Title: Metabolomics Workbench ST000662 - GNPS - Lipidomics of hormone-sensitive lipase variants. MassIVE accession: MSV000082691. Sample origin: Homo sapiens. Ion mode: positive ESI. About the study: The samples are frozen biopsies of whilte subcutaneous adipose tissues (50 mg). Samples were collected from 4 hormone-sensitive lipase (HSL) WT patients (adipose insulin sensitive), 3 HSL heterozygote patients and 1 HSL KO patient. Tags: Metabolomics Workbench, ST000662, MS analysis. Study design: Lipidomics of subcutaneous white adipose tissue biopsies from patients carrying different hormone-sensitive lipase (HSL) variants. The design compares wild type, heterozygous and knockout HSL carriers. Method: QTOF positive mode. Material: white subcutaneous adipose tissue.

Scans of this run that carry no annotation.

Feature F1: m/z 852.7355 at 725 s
mz	rel. int.
579.5286	100.00
578.5226	65.20
551.5015	40.98
552.5070	38.04
553.5103	34.18
577.5176	21.87
550.4910	11.44
607.5583	8.61
606.5531	4.45
576.5073	4.42
549.4870	4.40

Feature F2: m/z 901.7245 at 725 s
mz	rel. int.
602.5231	100.00
604.5384	49.19
601.5197	46.99
603.5348	25.79
884.7783	21.28
600.5060	5.90

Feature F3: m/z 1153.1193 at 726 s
mz	rel. int.
1153.1187	100.00
870.8636	26.86
896.8797	16.88
868.8470	9.47
872.8793	7.69
784.7539	4.32
898.8911	4.25
888.8754	3.07
812.7877	2.55
614.6256	1.44
634.6538	1.14
606.6154	1.05
914.8868	1.03
264.2691	0.98

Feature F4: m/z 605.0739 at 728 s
mz	rel. int.
217.0183	100.00
411.0470	87.92
605.0739	13.15
265.2529	5.43
267.2681	4.27
95.0874	3.81
135.1167	3.08

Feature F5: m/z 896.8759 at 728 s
mz	rel. int.
896.8761	100.00
614.6228	14.54
264.2687	11.21
599.5026	7.52
879.7422	3.95
612.6086	3.42
262.2534	3.22
575.5017	3.18
597.4878	2.84
601.5192	2.70
894.0277	1.04
392.3888	1.02
623.5015	1.01
263.2568	0.80
613.6084	0.73
625.5209	0.57
577.5195	0.53
551.5017	0.51
640.6396	0.50

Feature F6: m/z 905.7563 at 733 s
mz	rel. int.
905.7605	100.00
606.5527	33.08
604.5379	22.00
605.5484	19.60
603.5338	10.98
632.5670	2.18
623.4996	2.10
902.9120	2.02
888.8070	1.77
578.5215	1.65
608.5666	1.56
607.5615	1.02

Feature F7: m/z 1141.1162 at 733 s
mz	rel. int.
1141.1202	100.00
884.8785	24.30
858.8638	19.36
786.7703	4.28
905.7570	3.30
856.8477	3.01
876.8723	2.66
902.8914	2.48
620.6349	2.27
886.8965	1.65
606.5534	1.64
602.6215	1.47
898.8925	1.19
772.7575	1.04
870.8610	0.97
804.7837	0.97
604.5379	0.93
605.5483	0.81
603.5360	0.76

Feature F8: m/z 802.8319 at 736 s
mz	rel. int.
393.0349	100.00
802.8376	95.09
609.0457	42.42
503.5561	22.23
785.8110	18.89
263.2372	11.73
546.4533	10.59
545.4532	9.05
524.4713	8.25
281.2473	8.10
505.5749	7.24
377.0602	7.10
523.4691	6.18
800.1572	5.33
574.4946	5.23
217.0188	4.94
698.7798	4.54
552.4954	4.23

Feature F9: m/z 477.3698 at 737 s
mz	rel. int.
477.3680	100.00
59.0641	69.34
195.0369	23.01
460.2812	18.81
394.2383	7.27
419.2681	7.10
417.3236	6.89
459.2695	5.78
417.1718	5.51
442.3304	4.05
376.1932	3.74
251.1387	3.67
133.0815	3.56
433.2648	3.21
432.3630	3.20
419.2370	3.16
394.1828	3.06
394.2092	3.06
127.0872	3.04
311.1530	2.72
177.1140	2.69
283.1148	2.59
217.0207	2.55
239.0059	2.38
419.2205	2.37
417.2415	2.36
293.1483	2.31
85.1051	2.13

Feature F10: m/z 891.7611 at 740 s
mz	rel. int.
592.5376	100.00
604.5384	52.44
591.5350	49.97
603.5347	22.93
59.0638	12.86
590.5228	12.08
618.5540	11.32
578.5228	9.26
606.5557	6.97
617.5512	5.94
589.5200	5.91
874.7918	5.61
577.5193	5.49
594.5498	5.25
605.5501	4.21
888.9786	3.70
593.5475	3.28

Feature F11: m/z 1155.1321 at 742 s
mz	rel. int.
1155.1367	100.00
872.8799	24.27
898.8947	23.29
870.8652	5.90
890.8906	3.52
786.7688	3.08
916.9068	2.96
634.6506	2.84
616.6376	1.97
652.6592	0.86

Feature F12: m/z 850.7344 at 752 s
mz	rel. int.
577.5186	100.00
551.5026	61.67
549.4880	16.13
605.5486	11.05
550.4913	8.06
576.5069	7.92
579.5280	7.09
578.5225	3.61

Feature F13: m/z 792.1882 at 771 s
mz	rel. int.
792.1964	100.00
598.1661	17.59
616.1773	5.09
547.4711	2.21
575.5037	2.06
495.4390	2.03
493.4277	1.73
519.4409	1.72
521.4570	1.43
706.0809	1.33
674.1895	1.09
549.4904	1.06
607.5540	0.97
789.6685	0.67
658.2340	0.64
615.1710	0.53

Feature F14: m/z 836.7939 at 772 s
mz	rel. int.
563.5045	100.00
537.4882	88.44
577.5195	61.99
549.4896	25.26
616.1801	22.29
591.5338	19.86
565.5169	12.61
551.5046	8.58
557.1658	4.91
535.4731	4.50
523.4714	3.26
651.5331	3.26

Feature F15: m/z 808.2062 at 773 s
mz	rel. int.
808.2087	100.00
614.1809	92.04
616.1779	10.73

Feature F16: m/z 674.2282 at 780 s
mz	rel. int.
616.1770	100.00
614.1815	26.90
674.2309	23.47
557.1638	5.42
441.9862	3.44

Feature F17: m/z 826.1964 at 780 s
mz	rel. int.
826.2004	100.00
632.1722	86.43
616.1776	4.88
614.1608	4.48

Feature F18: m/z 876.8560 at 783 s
mz	rel. int.
577.5186	100.00
603.5345	65.67
575.5031	8.20
579.5300	6.44
576.5060	4.07
859.7731	3.92
605.5477	3.43

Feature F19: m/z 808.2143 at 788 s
mz	rel. int.
808.2079	100.00
614.1807	88.04
616.1769	10.39
549.4828	4.10
563.5033	3.91
509.4548	3.44

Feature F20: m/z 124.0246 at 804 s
mz	rel. int.
82.9996	100.00
124.0242	44.98
111.0048	33.29
64.9298	28.61
107.0716	11.46
101.0097	9.49
105.9549	9.05
66.0350	5.03
81.0570	4.99
106.0678	4.70
78.0383	4.60
83.0623	3.56

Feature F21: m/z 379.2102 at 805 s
mz	rel. int.
214.9540	100.00
149.0232	58.64
257.0017	33.50
256.9636	22.30
258.9630	19.51
258.9421	15.44
196.9441	13.67
154.9332	11.30
143.1546	10.32
101.0614	8.53
296.1663	8.45
275.0112	8.26
319.0013	7.57
216.9493	7.23
296.9566	6.92
195.0354	6.85
319.0769	5.45
338.9658	5.20
198.9593	5.14
278.1511	5.09
236.1380	4.69
260.9583	4.69
194.0921	4.56
319.1589	4.52
172.9433	4.50
296.1921	4.48
257.9658	4.42
319.1903	4.25
84.0820	4.23
318.9832	4.12
337.1810	4.10
249.0735	3.99
319.2262	3.99
360.9503	3.96
279.0941	3.73
113.1338	3.72

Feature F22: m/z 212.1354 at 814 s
mz	rel. int.
195.1226	100.00
212.1392	55.96
128.0455	24.33
89.0611	20.87
170.0928	16.88
170.1283	16.75
133.0864	14.69
84.0823	13.98
127.0865	13.88
85.0422	8.28
153.1013	7.10
177.1248	5.00
129.1393	4.74
59.0637	4.57
168.1500	3.92
58.0690	3.82
98.9766	3.43
177.1112	3.05

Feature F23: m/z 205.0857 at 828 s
mz	rel. int.
145.0087	100.00
149.0235	46.93
163.0542	44.19
163.0181	43.19
163.9673	42.33
84.9993	38.28
127.9573	33.92
103.0087	33.56
188.0978	27.41
145.0499	26.85
102.9684	26.54
169.9664	26.06
163.0978	25.53
87.0454	24.39
122.0694	22.93
149.1058	22.53
188.1480	22.15
131.9613	21.19
170.9673	20.11
150.9515	18.90
160.9514	18.53
103.9759	18.03
148.9888	17.84
187.0817	16.83
186.8932	16.82
121.1005	16.08
168.8787	15.99
161.0412	15.62
98.9753	15.29
187.9949	14.77
188.0822	14.77
121.0312	13.54
113.0015	13.08
56.9686	11.61
128.9551	11.35
145.1030	11.11

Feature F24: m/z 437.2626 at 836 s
mz	rel. int.
437.2626	100.00
256.9650	65.43
59.0641	40.89
195.0369	18.08
332.9251	10.50
316.9870	9.92
377.0076	7.33
377.0611	7.33
272.9064	5.64
379.2340	5.60
376.9499	5.58
377.1319	5.58
295.1923	5.56
354.2114	4.74
375.0173	3.48
232.9815	3.29
332.9634	3.28
290.9138	3.07
354.1743	2.71
274.9761	2.68
294.1808	2.47
395.2368	2.14
358.9542	2.04
127.0871	2.03
336.2110	1.98
